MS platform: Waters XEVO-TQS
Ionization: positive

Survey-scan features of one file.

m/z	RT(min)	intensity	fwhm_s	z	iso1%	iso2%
268.050	12.59	1.7e7	31	-	-	-
268.306	12.59	1.5e7	22	-	-	-
326.305	12.61	1.6e7	12	-	-	-
536.589	12.63	1.4e7	8	-	-	-
157.679	12.65	2.0e7	79	-	-	-
542.606	12.68	1.5e7	13	-	-	-
460.543	12.68	1.5e7	32	-	-	-
180.535	12.70	1.6e7	75	-	-	-
488.453	12.72	1.6e7	114	-	-	-
326.177	12.72	1.5e7	58	-	-	-
326.113	12.75	1.6e7	21	-	-	-
181.303	12.79	2.1e7	135	-	-	-
158.255	12.79	1.8e7	86	-	-	-
402.419	12.79	1.6e7	16	-	-	-
612.505	12.79	1.4e7	15	-	-	-
157.615	12.81	1.8e7	76	-	-	-
334.756	12.82	1.7e7	21	-	-	-
402.099	12.84	1.4e7	6	-	-	-
760.811	12.84	1.3e7	7	-	-	-
541.902	12.86	1.4e7	10	-	-	-
686.883	12.88	1.6e7	71	-	-	-
268.370	12.89	1.5e7	30	-	-	-
760.683	12.91	1.6e7	19	-	-	-
542.606	12.91	1.5e7	14	-	-	-
402.035	12.93	1.4e7	11	-	-	-
158.191	12.95	2.1e7	124	-	-	-
686.691	12.96	1.6e7	108	-	-	-
268.434	12.96	1.4e7	6	-	-	-
760.747	12.96	1.4e7	24	-	-	-
268.242	13.00	1.5e7	26	-	-	-
537.037	13.00	1.4e7	25	-	-	-
268.114	13.02	1.6e7	12	-	-	-
488.581	13.03	1.3e7	6	-	-	-
760.875	13.03	1.3e7	12	-	-	-
834.354	13.05	1.6e7	58	-	-	-
460.608	13.07	1.6e7	55	-	-	-
402.291	13.07	1.6e7	91	-	-	-
536.845	13.07	1.5e7	8	-	-	-
326.241	13.11	1.6e7	20	-	-	-
326.369	13.11	1.5e7	35	-	-	-
612.441	13.12	1.6e7	7	-	-	-
334.756	13.12	1.5e7	13	-	-	-
760.555	13.14	1.5e7	17	-	-	-
402.163	13.16	1.5e7	22	-	-	-
155.118	13.18	1.5e7	26	-	-	-
760.619	13.19	1.4e7	12	-	-	-
268.114	13.23	1.5e7	7	-	-	-
760.683	13.23	1.5e7	32	-	-	-
267.922	13.23	1.3e7	14	-	-	-
402.355	13.26	1.5e7	56	-	-	-
326.049	13.26	1.3e7	11	-	-	-
541.902	13.30	1.5e7	26	-	-	-
401.971	13.30	1.4e7	4	-	-	-
834.418	13.32	1.5e7	13	-	-	-
537.101	13.33	1.4e7	19	-	-	-
140.393	13.37	2.1e7	89	-	-	-
402.099	13.37	1.4e7	20	-	-	-
334.756	13.42	1.4e7	21	-	-	-
537.229	13.42	1.3e7	12	-	-	-
268.434	13.42	1.3e7	13	-	-	-
460.608	13.42	1.3e7	4	-	-	-
760.875	13.46	1.4e7	10	-	-	-
402.035	13.48	1.4e7	8	-	-	-
326.177	13.49	1.4e7	14	-	-	-
326.433	13.49	1.4e7	41	-	-	-
760.939	13.51	1.3e7	19	-	-	-
326.561	13.53	1.5e7	15	-	-	-
687.075	13.55	1.5e7	12	-	-	-
760.747	13.56	1.5e7	61	-	-	-
760.555	13.56	1.4e7	19	-	-	-
268.306	13.58	1.5e7	47	-	-	-
687.139	13.58	1.4e7	11	-	-	-
326.113	13.58	1.3e7	10	-	-	-
542.606	13.62	1.5e7	37	-	-	-
488.581	13.65	1.4e7	11	-	-	-
157.679	13.71	1.5e7	19	-	-	-
326.369	13.72	1.3e7	7	-	-	-
268.178	13.74	1.6e7	85	-	-	-
326.177	13.74	1.3e7	6	-	-	-
834.546	13.76	1.4e7	7	-	-	-
834.418	13.78	1.6e7	23	-	-	-
834.482	13.78	1.4e7	10	-	-	-
761.003	13.78	1.3e7	8	-	-	-
326.241	13.79	1.5e7	20	-	-	-
402.035	13.79	1.3e7	17	-	-	-
760.619	13.81	1.6e7	15	-	-	-
268.370	13.83	1.5e7	55	-	-	-
239.754	13.83	1.4e7	37	-	-	-
760.683	13.83	1.4e7	16	-	-	-
757.355	13.83	1.3e7	6	-	-	-
760.811	13.85	1.5e7	32	-	-	-
326.433	13.86	1.5e7	31	-	-	-
687.075	13.88	1.3e7	7	-	-	-
570.067	13.90	1.6e7	95	-	-	-
686.947	13.90	1.5e7	61	-	-	-
541.902	13.90	1.4e7	23	-	-	-
402.419	13.90	1.4e7	7	-	-	-
612.441	13.90	1.3e7	16	-	-	-
349.159	13.93	1.5e7	18	-	-	-
570.707	13.95	1.7e7	23	-	-	-
